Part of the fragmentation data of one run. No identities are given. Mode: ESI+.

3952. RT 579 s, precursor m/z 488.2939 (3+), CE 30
102.0674:18;103.0389:80;103.0753:8;109.0571:9;124.0805:11;129.0546:9;131.0702:16;133.0858:100;134.0892:9;146.0936:7;147.0650:14;153.0834:7;155.0991:9;175.0963:10;177.1120:44;191.0912:9;199.1251:13;221.1385:22;243.1498:7;470.9402:9;471.2754:7;476.9492:8

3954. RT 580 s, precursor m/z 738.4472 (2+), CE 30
102.0676:11;103.0389:84;117.0907:12;131.0703:17;133.0858:100;147.0652:10;175.0965:7;177.1121:37;199.1255:7;221.1387:14;229.6518:10;235.1174:7;243.1511:7;251.6652:9;265.1647:6;273.6786:6;720.9340:7;721.4281:8;729.9346:34;730.4364:22;730.9443:6;738.4481:95

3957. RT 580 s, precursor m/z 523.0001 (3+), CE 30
117.0909:6;124.0807:15;131.0702:8;133.0859:100;134.0894:5;146.0936:7;155.0991:12;177.1122:43;199.1252:20;207.6383:6;221.1386:28;229.6519:10;243.1518:14;251.6640:9;265.1645:10;273.6769:8;283.1753:6;496.9736:7;511.6497:10;511.9836:10;517.3276:10;517.6603:8

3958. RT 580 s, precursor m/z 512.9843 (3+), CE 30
124.0809:13;129.0546:7;131.0704:15;133.0859:100;134.0892:7;147.0652:14;155.0991:9;175.0965:10;177.1122:45;191.0915:8;199.1253:15;221.1385:26;221.6396:7;229.6523:8;243.1520:12;251.6648:10;265.1650:7;273.6774:8;495.6326:13;495.9662:10;501.3065:7;501.6393:10

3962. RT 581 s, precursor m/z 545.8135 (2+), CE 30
80.0549:6;87.0441:53;89.0597:100;102.0674:6;103.0389:42;103.0754:4;107.0704:3;117.0547:7;117.0910:8;131.0702:11;133.0858:62;147.0650:5;175.0966:6;177.0549:4;177.1121:24;199.1254:7;205.1071:8;219.0865:4;221.1384:11;229.6521:4;243.1516:3;251.6650:4

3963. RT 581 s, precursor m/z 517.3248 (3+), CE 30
117.0909:6;124.0806:12;131.0703:9;133.0858:100;134.0892:5;146.0940:7;155.0991:11;164.1043:5;175.0965:5;177.1120:50;199.1254:20;207.6384:6;221.1384:31;229.6519:8;243.1517:12;251.6643:8;265.1646:9;273.6779:7;283.1756:6;744.9533:5;753.4696:10;753.9728:5

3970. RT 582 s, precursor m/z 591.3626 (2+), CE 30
87.0441:12;89.0597:54;102.0673:3;117.0910:3;131.0701:3;133.0858:35;177.1120:13;205.1070:5;221.1385:5;229.6519:4;243.1517:3;243.6492:3;251.6649:4;265.6628:3;343.1652:100;344.1688:12;466.2336:7;467.2411:4;568.8541:6;569.3561:3;582.8515:7;583.3530:3

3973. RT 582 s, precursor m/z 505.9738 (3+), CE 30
117.0910:5;124.0806:21;131.0702:7;133.0858:100;134.0893:4;146.0937:12;155.0990:20;164.1043:7;168.1065:5;175.0964:4;177.1121:57;177.6137:4;199.1252:24;199.6273:4;221.1384:24;221.6399:3;239.1485:3;243.1516:6;251.0915:3;265.1643:4;283.1750:7;327.2014:4

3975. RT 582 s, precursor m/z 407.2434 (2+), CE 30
67.8027:11;73.0288:100;73.0652:3;87.0442:5;89.0597:33;97.4207:2;97.4267:5;117.0547:4;124.0807:3;133.0858:18;177.1121:7;199.1259:2;205.1070:5;221.1384:4;243.1519:3;362.2223:14;362.7251:5;370.7361:5;371.2340:2;407.2439:4;796.4496:7

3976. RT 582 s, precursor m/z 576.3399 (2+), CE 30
87.0441:67;89.0597:100;103.0389:79;103.0753:6;117.0546:8;117.0910:9;131.0700:12;133.0858:62;147.0652:18;175.0966:10;177.1121:23;191.0917:10;205.1071:15;221.1391:8;243.6487:14;265.6621:8;287.6755:6;553.8316:7;558.8231:22;559.3203:10;567.8232:7;576.3405:83

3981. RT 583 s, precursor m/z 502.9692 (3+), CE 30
109.0572:7;117.0910:12;124.0807:11;129.0545:8;131.0702:17;133.0858:100;134.0889:6;146.0940:6;147.0651:13;155.0990:9;175.0965:9;177.1121:49;191.0912:7;199.1252:15;221.1383:27;229.6514:9;243.1518:10;251.6650:6;265.1648:6;485.3341:8;485.6165:9;491.2907:9

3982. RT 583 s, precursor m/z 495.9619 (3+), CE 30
103.0389:35;109.0571:12;117.0911:7;124.0806:18;129.0544:16;131.0702:20;133.0858:100;134.0892:5;146.0938:10;153.0834:9;155.0989:14;164.1041:5;168.1068:7;175.0964:13;177.1120:54;197.1091:5;199.1251:19;219.1231:5;221.1383:25;243.1515:10;265.1641:6;283.1754:8

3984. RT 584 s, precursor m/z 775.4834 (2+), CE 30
113.0597:5;117.0910:7;124.0806:5;131.0701:8;133.0858:100;177.1121:36;199.1251:7;207.6388:6;221.1385:18;229.6518:12;243.1513:7;251.6645:12;265.1649:5;273.6778:9;283.1750:5;758.4564:5;766.9711:42;767.4728:28;767.9754:8;775.4846:81;1092.6716:5;1224.7456:5

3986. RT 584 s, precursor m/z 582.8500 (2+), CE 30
87.0441:22;89.0597:100;90.0629:4;102.0675:7;117.0546:5;117.0909:7;131.0702:6;133.0858:67;161.0811:3;175.0962:4;177.1120:27;199.1251:8;205.1073:11;207.6384:4;221.1384:17;221.6387:4;229.6518:7;243.1516:8;243.6505:5;251.6641:5;265.1645:4;283.1754:4

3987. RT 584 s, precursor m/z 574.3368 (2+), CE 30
80.0547:19;87.0441:25;89.0597:100;90.0630:3;102.0675:17;117.0909:7;124.0805:10;131.0702:5;133.0858:75;134.0885:3;146.0937:5;155.0989:12;164.1041:4;175.0960:4;177.1120:43;199.1251:23;205.1072:7;221.1385:21;221.6409:3;243.1514:9;265.1646:4;283.1760:4

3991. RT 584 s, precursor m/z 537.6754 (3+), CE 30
117.0910:5;124.0805:12;131.0703:7;133.0858:100;134.0891:5;146.0937:7;155.0990:11;177.1120:48;199.1252:17;207.6385:6;221.1385:31;229.6521:11;243.1512:14;251.6646:11;265.1647:9;270.8401:5;273.6778:7;283.1759:5;526.3258:11;526.6601:12;532.0008:12;532.3369:10

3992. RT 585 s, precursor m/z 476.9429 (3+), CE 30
102.0675:20;103.0389:100;103.0753:15;109.0574:8;124.0807:15;129.0545:7;131.0702:16;133.0857:67;146.0938:7;147.0652:10;155.0989:5;168.1069:5;175.0962:10;177.1120:29;191.0909:7;199.1261:6;206.1148:7;221.1385:10;228.1272:5;235.1172:7;236.6408:5;243.1517:5

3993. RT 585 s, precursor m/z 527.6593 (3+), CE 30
117.0905:7;124.0805:11;129.0547:7;131.0702:13;133.0858:100;134.0892:7;147.0650:13;155.0991:7;175.0967:11;177.1120:51;191.0918:7;199.1253:17;221.1384:24;229.6521:10;243.1513:12;251.6643:10;258.6548:9;510.3065:15;510.6399:12;515.9809:8;516.3138:11;516.6496:7

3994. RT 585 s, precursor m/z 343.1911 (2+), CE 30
88.0231:17;89.0597:52;110.0362:100;110.5381:15;133.0855:16;149.0235:11;176.0754:7;193.0493:24;195.1224:23;207.0937:10;229.1068:74;229.6089:12;237.0758:26;281.1014:36;282.1038:5;325.1277:44;326.1315:6;326.1645:17;369.1540:19;413.1803:8;457.2067:9;519.2432:5

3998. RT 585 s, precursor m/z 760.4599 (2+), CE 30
113.0596:6;117.0910:9;124.0809:6;131.0700:14;133.0858:87;134.0894:5;147.0652:9;175.0964:7;177.1120:35;199.1256:4;221.1386:11;229.6513:8;235.1174:7;236.6410:5;243.1512:5;251.6658:8;258.6543:6;273.6769:5;751.9474:37;752.4495:21;752.9517:5;760.4617:100

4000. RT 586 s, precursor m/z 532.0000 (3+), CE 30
117.0910:6;124.0806:13;131.0702:8;133.0859:100;134.0892:5;146.0938:7;155.0990:12;175.0965:6;177.1121:48;199.1252:19;207.6386:7;221.1385:30;221.6401:5;229.6520:12;243.1516:14;251.6642:9;265.1649:8;273.6774:6;283.1754:6;309.1915:4;353.2167:4;767.4664:4

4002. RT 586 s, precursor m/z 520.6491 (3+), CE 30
117.0909:6;124.0807:22;131.0702:8;133.0859:100;134.0891:5;146.0937:11;155.0990:20;164.1042:9;168.1067:5;175.0967:6;177.1121:54;177.6136:3;178.1153:4;199.1252:25;199.6270:5;221.1385:25;221.6404:4;239.1493:3;243.1516:6;265.1646:5;283.1754:6;327.2010:3

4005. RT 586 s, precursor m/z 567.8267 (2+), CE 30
80.0549:5;87.0441:43;89.0598:100;90.0631:4;97.4235:5;102.0678:5;103.0389:49;117.0546:11;117.0911:7;124.0807:4;131.0703:12;133.0859:71;147.0652:6;175.0967:6;177.1121:27;199.1250:5;205.1073:8;219.0866:5;221.1384:14;229.6524:5;235.1178:6;243.1511:5

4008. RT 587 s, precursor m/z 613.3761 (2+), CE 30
87.0441:22;89.0597:100;102.0674:11;117.0546:5;117.0908:7;131.0701:6;133.0858:72;177.1120:30;205.1069:14;207.6383:6;221.1386:11;229.6518:9;243.1511:7;243.6487:7;251.6648:9;265.6631:6;273.6772:7;590.8670:16;591.3670:10;604.8644:19;605.3671:9;613.3780:44

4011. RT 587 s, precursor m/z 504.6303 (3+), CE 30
109.0572:27;117.0908:9;124.0806:17;129.0544:42;131.0702:36;133.0858:100;134.0892:8;146.0939:12;147.0654:6;153.0833:24;155.0991:16;164.1044:5;173.0806:7;175.0967:24;177.1120:52;178.1149:6;197.1098:8;199.1253:21;219.1231:5;221.1385:22;235.1178:5;243.1508:5

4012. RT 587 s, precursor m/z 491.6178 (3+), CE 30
102.0675:22;103.0389:100;103.0752:10;109.0571:10;117.0906:7;124.0808:16;129.0545:12;131.0701:18;133.0858:88;134.0891:6;146.0935:9;147.0651:14;155.0988:9;175.0961:9;177.1121:48;191.0914:9;199.1248:13;221.1384:18;228.1284:9;235.1187:10;250.1410:8;279.1446:6

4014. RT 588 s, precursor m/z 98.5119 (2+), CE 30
52.5549:7;53.0393:8;55.0549:10;56.9496:7;57.9353:22;64.8445:7;67.8849:25;67.8890:40;70.0658:16;71.0498:11;72.9377:26;79.0546:30;81.0702:100;86.5455:8;87.0041:25;88.0044:13;90.9475:11;98.5118:13;113.9637:19;115.9647:8;165.9190:7;173.3219:9

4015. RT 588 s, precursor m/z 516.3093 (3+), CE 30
109.0572:7;117.0911:6;124.0807:13;129.0545:7;131.0703:14;133.0859:100;134.0894:5;146.0937:9;147.0650:6;153.0833:5;155.0992:10;168.1069:5;175.0965:7;177.1122:46;191.0915:5;199.1253:16;221.1387:29;229.6519:6;235.1175:5;243.1519:13;265.1648:9;283.1745:5

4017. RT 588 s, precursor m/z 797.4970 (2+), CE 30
117.0909:8;124.0807:6;131.0701:10;133.0858:100;134.0892:5;155.0994:6;175.0964:6;177.1121:39;199.1251:6;207.6389:6;221.1385:16;229.6520:11;243.1512:6;251.6647:13;265.1654:5;273.6775:8;295.6914:6;788.9841:41;789.4852:27;789.9879:8;797.4980:92;1224.7429:5

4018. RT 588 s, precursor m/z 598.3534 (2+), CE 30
87.0441:56;89.0598:92;102.0676:6;103.0389:73;117.0544:10;117.0912:7;129.0547:6;131.0703:12;133.0858:68;147.0652:17;175.0959:7;177.1121:21;191.0915:9;205.1076:18;221.1386:8;243.6493:10;265.6623:10;575.8453:8;580.8355:25;581.3365:6;589.8398:11;598.3543:100

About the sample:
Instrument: Thermo Scientific Q Exactive Plus
